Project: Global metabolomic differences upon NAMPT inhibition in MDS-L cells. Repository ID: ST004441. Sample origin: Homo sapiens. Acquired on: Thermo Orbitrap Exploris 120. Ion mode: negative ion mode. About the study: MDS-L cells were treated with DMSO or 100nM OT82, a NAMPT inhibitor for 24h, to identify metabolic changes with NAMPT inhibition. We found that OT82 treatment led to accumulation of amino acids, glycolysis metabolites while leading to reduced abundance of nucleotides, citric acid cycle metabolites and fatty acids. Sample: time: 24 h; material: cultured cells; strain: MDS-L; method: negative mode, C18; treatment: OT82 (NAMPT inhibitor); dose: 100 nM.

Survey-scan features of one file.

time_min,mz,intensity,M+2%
1.92,130.931,8.5e4,-
1.92,415.161,6.9e4,-
1.92,281.103,6.6e4,-
1.92,321.220,5.7e4,-
1.92,283.191,5.6e4,-
1.92,375.179,4.8e4,-
1.92,169.051,4.3e4,-
1.92,223.118,3.8e5,-
1.92,301.129,2.0e5,-
1.92,601.323,1.2e5,-
1.92,94.925,1.1e5,-
1.92,144.046,1.1e5,-
1.92,347.171,1.0e5,-
1.92,177.041,8.6e4,-
1.92,291.200,8.1e4,-
1.92,223.046,6.4e4,-
1.92,349.142,5.7e4,-
1.92,329.153,5.1e4,-
1.92,377.137,4.3e4,-
1.92,475.255,4.3e4,-
1.92,92.928,1.9e5,-
1.92,223.028,1.2e5,-
1.92,321.174,8.3e4,-
1.92,355.140,7.6e4,-
1.92,128.005,7.5e4,-
1.92,185.043,5.3e4,-
1.92,225.150,5.2e4,-
1.93,167.836,8.0e4,-
1.93,159.939,7.3e4,-
1.93,457.208,5.3e4,-
1.93,528.310,4.1e4,-
1.93,379.156,3.8e5,-
1.93,271.192,2.5e5,-
1.93,555.273,2.0e5,-
1.93,136.863,1.7e5,-
1.93,323.169,1.7e5,-
1.93,361.187,1.1e5,-
1.93,165.837,1.0e5,-
1.93,459.224,9.1e4,-
1.93,399.166,7.3e4,-
